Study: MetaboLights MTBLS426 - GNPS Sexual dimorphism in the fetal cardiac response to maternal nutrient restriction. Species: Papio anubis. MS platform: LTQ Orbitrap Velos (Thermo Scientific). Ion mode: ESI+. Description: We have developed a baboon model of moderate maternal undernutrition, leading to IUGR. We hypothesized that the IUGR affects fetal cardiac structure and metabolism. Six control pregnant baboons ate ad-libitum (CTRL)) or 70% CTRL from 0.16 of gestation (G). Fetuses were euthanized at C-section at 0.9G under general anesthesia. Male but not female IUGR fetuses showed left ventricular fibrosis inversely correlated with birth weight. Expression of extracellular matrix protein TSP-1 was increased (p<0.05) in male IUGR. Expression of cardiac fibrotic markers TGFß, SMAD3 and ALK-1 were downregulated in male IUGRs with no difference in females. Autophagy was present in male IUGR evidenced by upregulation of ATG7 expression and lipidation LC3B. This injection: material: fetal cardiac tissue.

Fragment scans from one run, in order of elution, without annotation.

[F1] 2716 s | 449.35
m/z	83.1018	85.0533	99.0720	100.1026	141.0928	142.0728	143.1460	148.9544	150.0035	289.1102	290.1981	291.2005	307.1919	308.2217	309.2785	313.3872	431.4347
rel. int.	3	44	25	21	100	73	18	4	5	30	80	75	11	37	52	3	12

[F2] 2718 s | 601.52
m/z	130.9965	133.1458	134.9926	145.1755	147.0828	149.1431	154.1405	159.0521	161.1018	163.1482	175.1123	177.1061	239.2181	243.2059	245.2869	247.2403	263.1976	265.2047	271.2746	289.3201	301.2621	313.3214	314.2487	315.3665	317.2752	319.3070	321.3845	337.2689	339.4104	341.3611	345.2810	470.5236	527.6172	545.5628	583.6253	584.6025
rel. int.	11	12	27	14	22	18	11	12	20	19	20	17	15	10	14	23	100	78	11	17	11	90	76	63	97	78	24	17	24	14	48	15	39	34	22	24

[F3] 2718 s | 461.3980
m/z	97.1010	109.1010	111.1168	121.1012	131.0856	137.0598	137.0961	149.0961	151.0754	163.0755	165.0910	177.0910	177.1266	179.1065	183.1014	187.1482	191.1069	191.1431	193.1222	205.1223	215.1433	219.1379	221.1537	233.1535	247.1687	289.2163	291.2317	303.2319	317.2477	373.3128	383.3671	387.3615	401.3782	411.3619	429.3725	461.4008
rel. int.	5	6	5	4	11	6	17	12	7	10	21	100	4	7	4	5	6	19	5	6	5	6	8	14	4	5	5	7	6	7	9	10	21	11	64	5

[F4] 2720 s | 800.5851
m/z	184.0311	341.4135	562.5515	573.6744	580.6229	617.6940	641.7454	659.6776	696.6168	739.7047	740.7345	741.6438	757.7917	764.7062	768.7164	782.7005	783.7173
rel. int.	100	4	2	7	2	4	6	15	8	4	3	8	2	4	2	70	4

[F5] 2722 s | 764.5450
m/z	166.0906	184.0026	184.7937	186.0643	267.3049	326.2595	339.4008	341.3773	364.4066	373.3629	375.2949	390.4064	392.4078	401.3500	404.3924	496.5106	498.2169	512.5269	524.4668	526.3752	575.5998	579.7527	583.5580	623.6365	640.8374	641.6742	664.2958	688.8319	693.0941	705.7484	706.6802	720.6187	721.6615	746.6011	747.5531	755.7667
rel. int.	3	35	2	2	3	2	3	2	5	9	11	10	5	14	4	4	4	2	5	3	4	6	2	100	4	3	2	4	3	14	3	4	10	42	5	7

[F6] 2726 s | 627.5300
m/z	145.0612	149.0670	159.0453	161.1089	163.1227	173.1301	175.0362	189.1749	201.1841	203.0921	204.0294	215.2149	229.1855	247.2914	265.1793	269.2297	271.2649	289.2214	309.3517	321.3066	323.1482	327.3489	339.3125	340.3132	341.3251	342.3828	343.3706	345.3155	395.3185	535.6073	553.6588	571.6832	592.6568	609.5941	610.7025	618.9254
rel. int.	9	6	4	5	8	4	11	7	4	8	4	4	9	5	26	9	9	8	8	7	5	7	38	72	100	20	14	52	4	7	7	5	4	12	4	4

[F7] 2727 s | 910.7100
m/z	283.0370	284.0594	285.0596	298.9706	304.0064	405.0496	469.6721	539.9280	628.7231	641.3221	647.6846	648.5542	649.8781	650.6475	651.7427	668.7492	669.9456	717.7028	725.8625	726.6613	727.5612	730.4966	734.7401	766.7048	767.5804	769.7460	778.8488	791.6575	825.7968	838.7805	840.5104	850.8379	851.8249	852.8459	872.3971	892.7021
rel. int.	39	10	5	3	5	3	4	3	21	4	3	4	20	100	15	4	6	3	16	3	7	4	4	4	4	5	5	4	10	12	5	20	13	10	4	13

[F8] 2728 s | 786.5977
m/z	184.0246	185.0450	520.4639	522.4716	599.6866	600.7227	601.6617	645.7061	688.6953	743.4995	768.7421
rel. int.	91	3	3	2	5	9	100	9	4	3	53

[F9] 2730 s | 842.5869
m/z	184.0784	500.5750	502.7165	504.4625	518.6508	524.6487	564.3945	585.8862	586.5035	590.4919	603.6638	622.5999	626.6895	657.7385	659.6381	662.6413	680.8532	700.8445	701.7496	727.5685	732.3558	742.6795	753.5554	754.6840	765.7326	768.7883	782.8108	783.6647	784.7946	791.5300	806.9498	808.8204	810.8579	822.3964	824.7407	825.6968
rel. int.	22	9	4	3	8	4	5	3	6	3	6	13	4	32	4	7	5	4	8	6	3	10	5	6	5	3	7	33	6	3	6	18	5	3	100	3

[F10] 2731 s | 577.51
m/z	135.0636	137.1180	149.1538	151.0405	155.0453	161.0056	163.1208	164.1559	175.1265	193.1400	227.2664	239.2891	240.2385	241.1114	245.2607	246.3008	263.2563	264.2603	265.2860	266.2357	314.3908	319.3819	320.3240	321.2948	427.7564	502.5917	503.5824	517.6276	519.5712	524.9868	526.7221	531.7078	559.5407	560.5672	561.4416	568.6560
rel. int.	20	27	18	11	11	12	17	10	23	11	13	80	42	16	11	17	76	86	59	14	13	52	100	27	11	17	39	14	23	16	12	13	84	32	14	21

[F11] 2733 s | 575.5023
m/z	120.9865	123.0428	131.1022	133.0151	135.0278	137.1228	147.0301	149.1218	151.0848	161.0542	163.1846	164.8730	171.1422	175.0931	177.1423	179.0764	189.2123	191.2271	203.1649	213.1379	221.2222	235.2570	239.2075	245.2055	249.2107	263.2098	265.2765	301.2759	313.3284	319.3271	320.3459	335.2225	483.5163	501.6541	519.6065	557.7099
rel. int.	9	8	6	8	10	12	12	10	5	10	15	5	4	12	11	5	14	4	5	4	10	5	65	25	6	96	4	11	9	100	5	4	7	23	11	7

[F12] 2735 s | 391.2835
m/z	113.0858	148.9869	167.0144	260.0885	261.1657	279.1591	373.4052
rel. int.	31	100	19	3	11	99	5

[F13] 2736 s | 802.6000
m/z	183.9905	185.0018	219.1142	220.1972	385.4234	418.3687	562.4984	607.6688	617.6482	661.6086	729.5410	743.6047	759.6725	784.7034	785.6151
rel. int.	24	3	18	9	9	16	4	2	5	5	2	8	3	100	8

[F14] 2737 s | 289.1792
m/z	106.0232	109.0795	112.1064	158.9603	167.1112	185.1379	188.9637	191.1382	199.0896	201.2555	205.1349	215.2142	228.9606	230.2003	231.0586	245.2503	246.0872	247.2569	271.2592
rel. int.	28	3	6	6	3	5	6	10	6	5	6	4	3	3	3	6	20	3	100

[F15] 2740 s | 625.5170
m/z	91.0538	93.0695	95.0852	97.0644	97.1008	105.0696	107.0853	109.1009	111.1164	117.0696	119.0853	121.1009	123.1165	129.0698	131.0852	133.1010	135.1165	137.1321	145.1010	147.1169	149.1322	157.1009	159.1168	161.1320	163.1480	171.1167	185.1327	201.1634	203.1791	247.2413	265.2518	269.2260	339.2890	341.3043	393.2988	625.5179
rel. int.	26	24	45	7	13	25	17	27	7	15	34	26	13	6	20	22	19	6	12	11	11	9	7	8	7	8	6	7	20	7	12	7	100	32	9	73

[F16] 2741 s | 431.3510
m/z	95.0853	97.1009	109.1010	111.1167	151.0753	165.0546	165.0910	167.0701	177.0909	179.0702	179.1064	181.0859	189.0910	191.1067	193.0859	195.1015	203.1067	207.1016	217.1223	221.1172	231.1377	235.1329	249.1485	263.1641	277.1796	291.1955	305.2108	375.2891	403.3562	413.3415	431.3520
rel. int.	3	2	3	2	14	8	7	100	6	8	3	6	5	3	15	3	7	21	7	12	3	7	3	2	3	2	3	2	4	7	45

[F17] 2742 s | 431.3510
m/z	151.0768	165.1209	167.0737	177.1639	179.1333	181.0972	189.1086	191.1235	193.0938	195.1666	203.1161	205.1403	207.1185	209.1082	217.1182	221.1645	231.1575	235.1879	245.2583	249.2556	263.2592	277.3437	291.3083	305.3784	311.3592	319.3052	321.0408	333.3489	347.3386	361.3913	373.3824	375.4243	395.4489	403.4655	413.4553
rel. int.	6	9	100	4	4	5	2	5	8	3	5	5	27	4	6	15	4	7	2	4	3	4	8	4	2	4	2	3	2	3	2	3	6	31	65

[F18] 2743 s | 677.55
m/z	124.9997	184.0731	185.0767	186.0775
rel. int.	3	100	28	13

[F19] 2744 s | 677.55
m/z	184.0278	185.0281	186.0277	659.7469
rel. int.	100	36	17	17

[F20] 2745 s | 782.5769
m/z	184.0247	341.3454	559.5547	599.6234	623.6319	641.6473	682.5646	684.7559	697.6772	723.6378	739.6879	764.6323
rel. int.	21	6	56	2	3	100	13	2	2	13	2	31

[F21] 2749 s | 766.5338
m/z	93.0695	95.0852	105.0696	107.0853	109.1010	117.0697	119.0854	124.9999	131.0853	133.1011	145.1011	159.1168	171.1165	173.1324	184.0731	187.1479	201.1637	243.2105	267.2105	285.2212	328.2632	341.2471	341.3046	395.3151	625.5184
rel. int.	3	3	3	2	3	3	4	3	6	2	4	3	2	3	100	2	8	4	4	4	3	6	34	3	25

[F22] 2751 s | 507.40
m/z	182.0927	190.0629	203.1151	225.2589	235.2984	239.2815	243.1692	251.2265	253.0901	269.1794	282.3172	285.0849	293.0198	308.1091	321.2481	389.0501	389.6843	421.2542	429.4003	432.2843	433.8744	434.4767	446.1944	447.4471	448.5276	449.4403	459.3014	461.5148	477.2487	479.5471	489.4140	490.5351	491.2498	495.3818	497.3127	502.8594
rel. int.	4	4	4	11	6	8	4	17	15	10	4	5	5	5	10	4	5	13	7	3	8	3	6	23	17	7	6	9	16	14	100	36	14	14	7	9

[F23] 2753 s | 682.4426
m/z	201.1241	244.1353	262.1703	324.2127	341.3690	342.1899	360.2825	398.2047	416.2132	417.2426	463.5333	515.5625	541.6224	558.5904	584.6376	585.5839	602.6863	664.6439	665.6507
rel. int.	2	11	9	4	19	47	15	48	100	5	3	3	7	2	32	4	3	7	3

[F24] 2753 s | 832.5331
m/z	93.0699	95.0855	99.0435	109.1008	120.9662	125.0000	146.9821	173.0801	184.0730	207.9978	304.1666	341.3044	395.3161	439.3412	625.5190	647.4981	649.5161	773.4987
rel. int.	3	4	3	3	5	3	3	3	100	31	5	21	3	41	5	9	12	2

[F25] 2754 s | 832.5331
m/z	184.0499	207.9336	304.2512	341.3029	395.4431	439.3809	453.4540	477.4931	485.3912	529.5060	562.5211	580.4921	607.6106	625.7133	626.5268	634.5941	637.6449	647.6618	649.6645	655.5156	673.6548	691.5230	734.7454	742.5937	745.6515	748.6911	772.7769	773.6700	796.5847	800.6929	814.6329
rel. int.	7	4	4	26	2	100	2	8	11	3	10	19	6	10	18	3	4	28	5	3	3	6	4	2	9	3	3	20	2	3	19

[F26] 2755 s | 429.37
m/z	137.0436	149.0685	163.0736	165.0356	175.1211	177.1457	179.0857	189.1234	191.0688	201.1072	203.1827	205.1235	215.1314	219.1310	233.2301	247.2532	261.2040	275.2268	289.2434	303.2746	317.2803	331.3106	345.4182	359.3549	373.3688	401.4140	411.4440
rel. int.	2	4	19	100	7	4	3	3	6	5	3	21	4	11	5	3	3	4	4	5	4	3	3	4	4	25	30

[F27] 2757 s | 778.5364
m/z	184.0506	269.2922	361.3256	390.3214	400.4542	418.3265	492.4699	538.2768	583.6382	637.7280	719.5969	742.8055	750.6914	760.6682	761.5546
rel. int.	43	2	43	7	3	100	6	12	10	22	5	2	3	63	3

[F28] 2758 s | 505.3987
m/z	111.0791	133.1454	141.0499	155.0686	163.1352	165.1141	167.1117	183.1967	203.2197	241.2706	257.2960	281.1946	287.2253	299.2868	323.6906	335.2437	341.2724	377.3875	382.4590	383.4268	407.6621	429.4094	431.3593	435.7027	445.5268	460.7040	488.6555	497.0702
rel. int.	16	40	8	10	42	22	24	8	9	15	29	15	8	55	26	14	34	15	19	100	24	6	13	26	51	43	54	58

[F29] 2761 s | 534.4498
m/z	135.0518	169.0856	213.1229	217.1524	235.1773	283.2906	307.2663	333.2210	348.1369	354.3593	364.4313	374.2869	407.4701	432.5255	435.4381	440.2087	445.4982	447.5123	451.5334	452.5072	458.3997	473.5556	474.4572	475.3894	476.8791	478.4453	479.3649	484.5605	490.4601	499.7764	502.7681	516.5775	517.5283	518.6765	524.3956	525.4371
rel. int.	8	2	3	4	4	3	4	8	3	6	4	4	4	5	5	18	2	22	3	12	4	3	13	3	9	6	67	4	2	4	14	100	38	8	3	8

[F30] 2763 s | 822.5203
m/z	120.9659	124.9998	145.9978	164.0083	184.0731	222.0135	341.3053	443.2524	461.2653	511.3780	581.4175	593.4173	611.4268	639.4951	645.4834	647.5023	663.4951	681.5053	691.3939	699.5148	716.4260	734.4373	761.4755	763.4852	779.4818
rel. int.	10	3	2	16	100	5	4	8	4	3	6	54	6	31	3	3	25	85	26	8	7	13	3	4	8

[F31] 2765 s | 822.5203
m/z	183.9639	623.6568	627.6757	637.6025	663.6592	681.6771	699.7162	704.5338	705.6079	716.3420	733.9286	734.5667	743.6349	751.7187	761.5555	762.9368	763.6104	779.5631	786.5991	788.6890	804.6367	805.6298
rel. int.	6	2	3	8	9	30	9	13	2	5	12	100	2	2	11	3	26	44	15	10	65	11

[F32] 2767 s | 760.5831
m/z	184.0550	184.9357	496.5806	520.4968	575.6491	619.6973	742.7653
rel. int.	100	6	2	2	90	11	14

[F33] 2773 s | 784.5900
m/z	184.0535	559.7051	560.5891	561.5538	599.6425	641.6813	642.7270	643.6768	644.3743	684.6585	686.6791	724.6779	725.7205	766.7330
rel. int.	52	3	6	15	52	6	14	100	4	5	2	6	10	26

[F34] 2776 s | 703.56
m/z	184.0318	185.0323	186.0385	684.7372	685.7141
rel. int.	100	29	10	3	15

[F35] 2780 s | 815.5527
m/z	184.0254	185.1774	392.4287	488.5335	521.3726	551.4421	565.7670	592.5921	613.2989	623.5898	630.7987	642.6353	645.7599	650.7886	656.5056	664.4680	673.5053	674.6842	691.8027	717.6825	724.0560	727.6050	728.4667	755.8091	756.8085	770.9285	772.3333	779.7519	782.9307	783.9245	785.0418	785.9225	794.3240	797.7826	798.7925	799.4771
rel. int.	100	5	3	3	5	3	3	2	4	3	16	5	3	2	3	3	4	14	3	7	5	4	5	4	14	3	3	3	5	8	5	2	2	35	5	2

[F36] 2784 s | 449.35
m/z	83.1088	86.0283	99.0482	100.0769	141.0495	142.0892	143.0668	149.0300	150.0030	287.7866	289.1917	290.1968	291.1375	307.2515	308.1618	309.2019	431.4820
rel. int.	2	15	24	14	83	61	17	2	6	2	43	94	100	9	19	21	7

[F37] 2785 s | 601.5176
m/z	135.0743	147.1257	149.0091	159.0921	161.0605	163.1545	165.0544	175.1693	177.0584	239.2700	243.2318	245.1603	247.2511	249.2310	263.2026	265.2939	271.2555	289.2481	301.3166	313.2950	314.3262	315.2400	317.3651	319.2743	320.3991	321.3340	337.3396	339.3054	341.3513	345.3029	470.4917	499.5655	527.6491	545.6392	583.5869	584.6131
rel. int.	16	7	13	6	12	17	8	9	6	7	7	12	16	7	50	67	8	8	8	100	13	16	16	53	6	14	15	18	50	13	7	11	30	11	10	11

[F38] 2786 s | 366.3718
m/z	95.0853	97.1009	100.0754	109.1009	111.0802	111.1167	114.0913	121.1010	123.1169	125.0960	125.1324	128.1069	135.1168	137.1326	139.1118	142.1227	149.1325	153.1273	156.1382	163.1480	167.1431	170.1538	177.1638	184.1696	191.1792	198.1855	212.2005	226.2165	240.2325	254.2478	268.2632	282.2800	296.2939	331.3361	349.3464	366.3727
rel. int.	12	20	7	11	6	14	12	9	9	6	4	12	14	6	6	8	13	5	8	9	4	7	8	6	5	6	7	6	5	4	6	5	5	37	41	100

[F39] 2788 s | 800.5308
m/z	184.0040	184.8715	217.9751	439.4421	444.4417	464.4285	482.5079	496.5388	518.6087	560.4835	580.5003	602.6334	615.7586	617.6400	623.5509	641.6075	659.6994	682.5797	700.7595	739.6081	740.7172	741.5818	757.5955	764.6230	766.7608	781.7282	782.6776
rel. int.	100	3	4	3	2	2	4	3	3	2	7	3	2	8	3	9	11	5	2	5	10	26	3	11	7	10	89

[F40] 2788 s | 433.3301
m/z	98.9838	142.8718	149.0232	149.1331	285.0119	309.2307	359.8720
rel. int.	46	3	100	5	4	4	4
